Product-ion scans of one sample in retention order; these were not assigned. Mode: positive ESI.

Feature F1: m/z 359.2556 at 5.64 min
[
'95.083': 0.18
'98.971': 0.13
'99.043': 0.16
'119.081': 0.10
'127.110': 0.08
'133.105': 0.08
'155.066': 0.09
'159.113': 0.08
'160.029': 0.10
'165.163': 0.10
'203.068': 0.14
'218.196': 0.14
'229.197': 0.09
'309.756': 0.14
'339.341': 0.11
'342.281': 0.14
'357.232': 0.10
'359.257': 1.00
]

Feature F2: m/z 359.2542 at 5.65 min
[
'84.042': 0.15
'104.052': 0.15
'107.088': 0.11
'135.115': 0.10
'147.122': 0.16
'157.016': 0.14
'169.086': 0.09
'229.195': 0.10
'236.110': 0.11
'255.211': 0.11
'266.989': 0.14
'267.103': 0.11
'287.190': 0.09
'291.207': 0.10
'293.869': 0.11
'331.200': 0.12
'340.744': 0.15
'359.259': 1.00
]

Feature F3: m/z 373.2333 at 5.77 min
[
'81.059': 0.07
'83.082': 0.13
'91.052': 0.11
'95.087': 0.09
'109.100': 0.08
'119.049': 0.10
'139.034': 0.10
'140.070': 0.07
'149.102': 0.08
'216.989': 0.11
'217.090': 0.09
'228.193': 0.07
'330.083': 0.09
'345.154': 0.10
'353.377': 0.10
'355.199': 0.10
'371.197': 0.09
'373.238': 1.00
]

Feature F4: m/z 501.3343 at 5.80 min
[
'81.035': 0.05
'81.076': 0.02
'93.068': 0.02
'97.070': 0.02
'117.071': 0.03
'119.038': 0.02
'121.036': 0.05
'121.098': 0.03
'137.045': 0.31
'137.075': 0.02
'139.051': 0.08
'174.137': 0.02
'217.129': 0.02
'285.257': 0.02
'303.267': 0.16
'483.324': 0.02
'499.328': 0.38
'501.335': 1.00
]

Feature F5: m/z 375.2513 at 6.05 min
[
'81.030': 0.04
'104.043': 0.03
'109.103': 0.03
'111.091': 0.04
'121.063': 0.03
'126.017': 0.03
'138.092': 0.03
'152.081': 0.04
'161.135': 0.04
'163.111': 0.04
'176.023': 0.03
'201.045': 0.04
'243.071': 0.03
'331.251': 0.04
'335.255': 0.04
'355.183': 0.06
'355.208': 0.04
'375.251': 1.00
]

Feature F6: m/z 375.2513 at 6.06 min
[
'86.095': 0.09
'90.970': 0.10
'97.064': 0.09
'100.039': 0.08
'105.067': 0.11
'121.026': 0.07
'125.023': 0.10
'155.009': 0.10
'219.024': 0.07
'219.118': 0.13
'233.143': 0.07
'317.181': 0.06
'338.250': 0.07
'359.247': 0.08
'373.172': 0.06
'373.232': 0.10
'373.302': 0.07
'375.249': 1.00
]

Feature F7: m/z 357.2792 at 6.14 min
[
'79.053': 0.20
'86.099': 0.09
'91.054': 0.13
'95.087': 0.15
'107.085': 0.10
'109.098': 0.17
'147.115': 0.20
'149.136': 0.10
'161.135': 0.13
'221.112': 0.10
'221.156': 0.12
'240.269': 0.10
'261.184': 0.15
'269.303': 0.11
'315.254': 0.10
'317.176': 0.11
'340.365': 0.18
'357.281': 1.00
]

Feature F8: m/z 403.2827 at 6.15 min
[
'131.085': 0.03
'135.080': 0.04
'151.069': 0.03
'175.091': 0.03
'176.069': 0.03
'187.027': 0.03
'225.132': 0.03
'231.113': 0.03
'247.166': 0.03
'247.200': 0.03
'301.079': 0.03
'317.178': 0.04
'335.184': 0.03
'343.266': 0.05
'363.812': 0.04
'387.218': 0.03
'401.266': 0.62
'403.282': 1.00
]

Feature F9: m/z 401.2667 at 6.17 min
[
'83.008': 0.04
'83.048': 0.05
'109.097': 0.03
'132.079': 0.03
'144.056': 0.03
'147.114': 0.05
'199.145': 0.03
'213.099': 0.03
'229.173': 0.04
'279.151': 0.06
'331.116': 0.04
'381.330': 0.03
'382.308': 0.06
'399.218': 0.03
'399.258': 0.11
'399.294': 0.04
'399.326': 0.07
'401.271': 1.00
]

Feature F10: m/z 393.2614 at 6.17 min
[
'86.094': 0.03
'94.064': 0.04
'119.051': 0.04
'121.100': 0.03
'130.984': 0.03
'133.090': 0.05
'145.015': 0.03
'163.125': 0.04
'164.123': 0.04
'296.077': 0.03
'333.151': 0.04
'333.258': 0.04
'334.271': 0.03
'378.316': 0.04
'378.340': 0.05
'391.238': 0.04
'391.371': 0.11
'393.262': 1.00
]

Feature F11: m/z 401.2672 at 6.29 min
[
'120.079': 0.06
'121.085': 0.01
'150.062': 0.01
'166.086': 0.17
'167.088': 0.02
'237.223': 0.01
'341.243': 0.01
'399.254': 0.01
'399.314': 0.01
'401.268': 1.00
]

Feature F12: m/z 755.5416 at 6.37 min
[
'130.050': 0.02
'177.030': 0.05
'306.071': 0.04
'307.065': 0.02
'324.086': 0.03
'377.264': 0.38
'378.268': 0.15
'379.281': 0.03
'401.266': 1.00
'402.270': 0.24
'405.298': 0.19
'406.322': 0.02
]

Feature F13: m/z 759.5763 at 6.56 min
[
'123.083': 0.02
'227.144': 0.02
'243.081': 0.03
'303.269': 0.06
'378.288': 0.03
'379.277': 0.20
'380.289': 0.08
'381.298': 0.04
'403.209': 0.02
'403.283': 1.00
'404.288': 0.28
'405.314': 0.02
'406.288': 0.02
'480.281': 0.02
'757.501': 0.03
]

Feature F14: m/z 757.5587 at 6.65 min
[
'125.020': 0.04
'295.266': 0.04
'377.265': 0.76
'378.275': 0.13
'379.269': 0.04
'401.262': 0.02
'403.281': 1.00
'404.286': 0.19
'405.284': 0.03
]

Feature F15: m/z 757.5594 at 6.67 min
[
'113.057': 0.03
'125.021': 0.08
'377.265': 1.00
'378.271': 0.23
'399.252': 0.09
'400.247': 0.06
'400.305': 0.03
'401.268': 0.04
'402.273': 0.02
'403.283': 0.69
'404.284': 0.12
'405.299': 0.02
]

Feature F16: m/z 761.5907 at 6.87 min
[
'119.085': 0.06
'227.111': 0.06
'264.022': 0.06
'291.204': 0.06
'368.342': 0.06
'380.304': 0.07
'381.299': 0.12
'403.281': 1.00
'404.285': 0.24
'405.296': 0.10
'471.765': 0.06
'480.274': 0.06
'483.345': 0.06
'527.754': 0.06
'610.290': 0.08
'758.507': 0.07
'758.589': 0.06
'759.081': 0.06
]

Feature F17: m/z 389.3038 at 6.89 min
[
'111.030': 0.06
'111.115': 0.07
'145.101': 0.05
'148.977': 0.05
'149.130': 0.14
'150.032': 0.06
'169.032': 0.05
'171.119': 0.06
'193.196': 0.06
'227.098': 0.06
'260.201': 0.08
'307.133': 0.05
'314.810': 0.06
'317.210': 0.06
'340.380': 0.06
'369.356': 0.06
'369.394': 0.06
'389.305': 1.00
]

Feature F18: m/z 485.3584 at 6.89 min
[
'85.028': 0.03
'95.088': 0.02
'123.043': 0.02
'127.083': 0.03
'129.093': 0.02
'168.102': 0.02
'187.033': 0.03
'203.070': 0.02
'232.054': 0.02
'234.123': 0.02
'442.339': 0.02
'482.366': 0.02
'482.402': 0.05
'482.428': 0.04
'483.312': 0.03
'483.379': 0.17
'483.420': 0.06
'485.360': 1.00
]

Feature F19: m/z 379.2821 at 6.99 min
[
'81.069': 0.71
'86.097': 0.79
'92.079': 0.74
'95.088': 0.83
'97.064': 0.64
'111.125': 1.00
'119.084': 0.64
'125.022': 0.57
'125.129': 0.79
'132.995': 0.69
'145.009': 0.50
'186.975': 0.55
'189.002': 0.60
'203.015': 0.74
'208.120': 0.50
'233.164': 0.69
'255.086': 0.76
'339.180': 0.55
]

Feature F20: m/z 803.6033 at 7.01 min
[
'177.164': 0.05
'261.112': 0.05
'285.111': 0.05
'375.246': 0.45
'376.260': 0.26
'377.307': 0.07
'379.277': 0.31
'380.285': 0.06
'407.308': 0.15
'418.332': 0.27
'419.333': 0.17
'447.308': 1.00
'448.313': 0.29
'449.320': 0.09
'521.297': 0.06
'522.371': 0.05
'800.539': 0.05
'801.485': 0.08
]

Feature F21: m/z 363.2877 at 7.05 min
[
'81.070': 0.21
'93.069': 0.11
'129.069': 0.13
'133.099': 0.22
'177.166': 0.12
'180.001': 0.14
'215.107': 0.22
'287.277': 0.13
'304.157': 0.12
'305.284': 0.18
'346.264': 0.19
'361.195': 0.14
'361.278': 0.33
'361.361': 0.09
'363.287': 1.00
]

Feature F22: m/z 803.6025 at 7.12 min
[
'125.015': 0.03
'361.266': 0.03
'362.211': 0.02
'386.369': 0.02
'403.280': 0.04
'405.298': 0.76
'406.224': 0.03
'406.302': 0.19
'407.303': 0.03
'418.331': 0.05
'421.212': 0.02
'421.239': 0.02
'421.294': 1.00
'422.297': 0.21
'423.292': 0.04
'423.326': 0.06
'435.230': 0.02
]

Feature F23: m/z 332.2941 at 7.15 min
[
'74.937': 0.10
'79.053': 0.06
'81.037': 0.16
'81.069': 0.08
'85.101': 0.09
'86.086': 0.08
'95.054': 0.10
'95.078': 0.08
'99.067': 0.05
'152.113': 0.10
'155.007': 0.07
'205.990': 0.06
'222.193': 0.09
'247.117': 0.06
'271.994': 0.06
'330.331': 0.07
'332.298': 1.00
]

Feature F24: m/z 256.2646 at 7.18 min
[
'84.080': 0.08
'121.094': 0.07
'196.091': 0.06
'223.061': 0.06
'233.899': 0.06
'246.884': 0.06
'256.263': 1.00
]

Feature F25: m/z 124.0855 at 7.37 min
[
'83.049': 0.04
'107.087': 0.13
'124.086': 1.00
]

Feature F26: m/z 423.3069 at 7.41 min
[
'86.093': 0.15
'103.049': 0.09
'144.884': 0.10
'149.130': 0.09
'160.089': 0.12
'160.137': 0.11
'175.119': 0.09
'178.161': 0.09
'179.106': 0.08
'201.133': 0.08
'231.209': 0.16
'268.210': 0.09
'292.204': 0.12
'294.220': 0.17
'350.288': 0.09
'363.295': 0.13
'377.298': 0.08
'423.306': 1.00
]

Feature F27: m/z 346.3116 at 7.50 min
[
'79.052': 0.07
'81.027': 0.08
'106.064': 0.09
'112.067': 0.07
'152.058': 0.11
'164.102': 0.10
'209.989': 0.07
'231.042': 0.09
'292.303': 0.11
'346.313': 1.00
]

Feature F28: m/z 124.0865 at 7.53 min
[
'79.054': 0.09
'124.086': 1.00
]

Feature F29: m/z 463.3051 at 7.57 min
[
'84.042': 0.09
'85.101': 0.07
'109.099': 0.10
'111.114': 0.07
'129.069': 0.10
'131.071': 0.09
'139.108': 0.07
'177.164': 0.09
'308.240': 0.08
'321.275': 0.07
'325.131': 0.07
'334.251': 0.10
'395.325': 0.07
'403.275': 0.12
'461.204': 0.08
'461.366': 0.07
'461.462': 0.08
'463.310': 1.00
]

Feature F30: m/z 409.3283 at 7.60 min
[
'93.073': 0.05
'138.076': 0.09
'183.059': 0.09
'191.091': 0.08
'225.170': 0.05
'235.154': 0.05
'343.311': 0.07
'368.288': 0.05
'407.154': 0.03
'407.310': 0.14
'407.369': 0.07
'409.333': 1.00
]

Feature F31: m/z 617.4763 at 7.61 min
[
'212.128': 0.02
'217.193': 0.02
'223.929': 0.02
'228.128': 0.02
'272.918': 0.02
'333.222': 0.03
'337.238': 0.03
'338.241': 0.02
'458.479': 0.02
'558.522': 0.02
'570.538': 0.02
'597.443': 0.03
'601.471': 0.02
'613.434': 0.02
'614.446': 0.06
'615.396': 0.07
'615.467': 0.14
'617.476': 1.00
]

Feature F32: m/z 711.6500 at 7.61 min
[
'105.068': 0.04
'170.103': 0.05
'217.112': 0.06
'223.098': 0.05
'228.153': 0.05
'316.163': 0.05
'335.217': 0.07
'367.318': 1.00
'368.322': 0.17
'400.237': 0.05
'435.267': 0.04
'442.381': 0.05
'453.379': 0.04
'461.364': 0.05
'560.414': 0.04
'708.547': 0.05
'709.456': 0.08
'709.556': 0.05
]

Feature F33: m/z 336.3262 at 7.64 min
[
'79.054': 0.15
'113.089': 0.05
'123.120': 0.05
'137.133': 0.08
'173.130': 0.04
'175.146': 0.06
'189.891': 0.07
'198.110': 0.04
'280.234': 0.04
'280.262': 0.12
'317.298': 0.06
'333.405': 0.06
'334.316': 0.05
'336.330': 1.00
]

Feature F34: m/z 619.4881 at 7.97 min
[
'97.102': 0.08
'115.054': 0.04
'134.091': 0.06
'139.086': 0.06
'149.096': 0.06
'162.122': 0.05
'171.079': 0.05
'244.112': 0.05
'291.195': 0.04
'358.350': 0.05
'364.413': 0.05
'385.365': 0.05
'456.468': 0.05
'600.507': 0.06
'613.243': 0.05
'616.482': 0.07
'617.475': 1.00
'619.489': 0.57
]

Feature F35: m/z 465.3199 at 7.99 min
[
'83.083': 0.12
'95.047': 0.05
'95.088': 0.06
'123.039': 0.05
'126.019': 0.06
'140.986': 0.05
'187.149': 0.07
'194.022': 0.08
'195.166': 0.05
'268.201': 0.08
'309.174': 0.05
'319.304': 0.05
'321.248': 0.05
'405.294': 0.04
'462.345': 0.04
'463.346': 0.13
'463.404': 0.05
'465.318': 1.00
]

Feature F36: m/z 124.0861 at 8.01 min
[
'123.091': 0.18
'123.961': 0.06
'124.033': 0.08
'124.087': 1.00
]

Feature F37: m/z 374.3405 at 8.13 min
[
'79.050': 0.05
'84.072': 0.06
'86.098': 0.12
'95.084': 0.06
'111.049': 0.08
'138.088': 0.07
'167.009': 0.05
'169.046': 0.04
'177.134': 0.05
'193.051': 0.05
'208.210': 0.05
'235.169': 0.05
'312.061': 0.04
'315.129': 0.06
'320.330': 0.05
'357.287': 0.03
'370.749': 0.04
'374.341': 1.00
]

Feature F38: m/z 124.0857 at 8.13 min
[
'79.017': 0.06
'124.085': 1.00
]

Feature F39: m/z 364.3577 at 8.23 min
[
'81.032': 0.03
'81.067': 0.12
'83.078': 0.11
'93.070': 0.07
'94.067': 0.07
'140.019': 0.05
'147.118': 0.07
'308.304': 0.04
'319.272': 0.03
'364.359': 1.00
]

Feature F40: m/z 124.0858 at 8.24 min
[
'84.044': 0.05
'124.086': 1.00
]

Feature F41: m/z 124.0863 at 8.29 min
[
'115.965': 0.08
'124.085': 1.00
]

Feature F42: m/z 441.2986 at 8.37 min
[
'81.070': 0.12
'83.079': 0.07
'86.096': 0.09
'119.067': 0.07
'119.086': 0.07
'121.100': 0.10
'133.096': 0.07
'137.134': 0.11
'155.005': 0.07
'193.089': 0.09
'203.112': 0.08
'217.195': 0.07
'255.209': 0.10
'273.142': 0.08
'309.151': 0.09
'397.294': 0.08
'439.314': 0.09
'441.301': 1.00
]

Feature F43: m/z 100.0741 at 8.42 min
[
'83.086': 0.11
'100.074': 1.00
]

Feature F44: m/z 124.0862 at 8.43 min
[
'83.056': 0.07
'84.046': 0.08
'95.057': 0.05
'116.978': 0.06
'124.084': 1.00
]

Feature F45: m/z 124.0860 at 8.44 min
[
'83.059': 0.12
'124.085': 1.00
]

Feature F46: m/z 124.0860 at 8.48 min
[
'123.093': 0.12
'124.052': 0.05
'124.086': 1.00
]

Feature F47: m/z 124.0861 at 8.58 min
[
'96.077': 0.06
'124.087': 1.00
]

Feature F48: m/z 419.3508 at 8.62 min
[
'153.054': 1.00
'154.048': 0.04
'165.130': 0.07
'271.084': 0.05
'294.210': 0.03
'381.323': 0.06
'417.380': 0.03
'419.355': 0.95
]

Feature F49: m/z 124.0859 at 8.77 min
[
'123.052': 0.04
'123.091': 0.06
'123.961': 0.11
'124.086': 1.00
'124.147': 0.03
]

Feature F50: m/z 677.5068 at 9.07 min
[
'83.080': 0.04
'128.032': 0.09
'171.016': 0.03
'173.129': 0.05
'185.052': 0.03
'207.140': 0.03
'305.067': 0.04
'321.270': 0.04
'348.252': 0.12
'349.238': 0.04
'435.282': 0.16
'436.297': 0.06
'590.475': 0.22
'591.474': 0.11
'592.484': 0.04
'659.501': 0.04
'667.268': 0.04
'677.512': 1.00
]

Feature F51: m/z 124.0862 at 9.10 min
[
'83.056': 0.04
'124.086': 1.00
]

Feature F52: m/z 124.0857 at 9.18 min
[
'83.062': 0.06
'124.085': 1.00
]

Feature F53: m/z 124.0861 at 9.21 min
[
'107.062': 0.03
'124.087': 1.00
]

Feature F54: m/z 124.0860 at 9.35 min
[
'107.061': 0.05
'124.085': 1.00
]

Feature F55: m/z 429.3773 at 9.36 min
[
'81.069': 0.06
'83.083': 0.21
'95.084': 0.10
'111.079': 0.07
'131.083': 0.06
'137.094': 0.12
'163.113': 0.35
'164.082': 0.11
'165.090': 0.88
'166.099': 0.06
'171.103': 0.06
'175.075': 0.08
'191.105': 0.14
'192.114': 0.06
'203.110': 0.08
'205.123': 0.11
'290.253': 0.07
'429.381': 1.00
]

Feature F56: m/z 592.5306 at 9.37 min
[
'140.047': 0.06
'144.062': 0.04
'184.201': 0.05
'242.104': 0.06
'260.203': 0.05
'283.259': 0.04
'325.280': 0.04
'376.180': 0.05
'388.009': 0.05
'434.482': 0.07
'454.403': 0.05
'465.430': 0.07
'468.420': 0.07
'571.474': 0.05
'579.498': 0.05
'590.438': 0.06
'590.511': 0.16
'592.533': 1.00
]

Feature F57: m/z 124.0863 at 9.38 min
[
'83.059': 0.05
'124.086': 1.00
]

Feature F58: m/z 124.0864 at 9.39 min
[
'83.069': 0.02
'124.086': 1.00
]

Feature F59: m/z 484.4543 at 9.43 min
[
'93.070': 0.04
'121.104': 0.05
'122.070': 0.03
'135.081': 0.03
'137.132': 0.04
'146.105': 0.03
'194.998': 0.02
'211.122': 0.02
'212.245': 0.03
'217.159': 0.03
'221.226': 0.03
'231.201': 0.02
'240.258': 0.03
'381.241': 0.03
'466.440': 0.03
'467.422': 0.03
'482.362': 0.03
'484.452': 1.00
]

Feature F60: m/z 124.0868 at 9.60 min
[
'83.061': 0.05
'124.087': 1.00
]

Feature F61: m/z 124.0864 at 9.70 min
[
'123.059': 0.02
'123.090': 0.09
'123.961': 0.03
'124.038': 0.11
'124.087': 1.00
]

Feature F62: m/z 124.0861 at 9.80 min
[
'83.059': 0.07
'124.086': 1.00
]

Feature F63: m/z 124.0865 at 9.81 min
[
'83.057': 0.07
'124.087': 1.00
]

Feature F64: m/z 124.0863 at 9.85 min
[
'107.060': 0.05
'124.086': 1.00
]

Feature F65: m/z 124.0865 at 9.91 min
[
'107.060': 0.03
'124.087': 1.00
]

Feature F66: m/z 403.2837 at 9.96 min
[
'123.041': 0.07
'299.228': 0.07
'307.302': 0.05
'356.194': 0.06
'401.261': 0.60
'403.289': 1.00
]

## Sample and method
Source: Homo sapiens
MS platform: maXis
Study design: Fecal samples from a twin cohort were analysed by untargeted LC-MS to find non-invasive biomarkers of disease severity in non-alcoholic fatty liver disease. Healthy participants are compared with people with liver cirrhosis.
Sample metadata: extract: methanol-water (1:1); material: feces; clinical group: healthy; method: reverse phase C18, ESI positive, maXis II
Title: twin study
Accession: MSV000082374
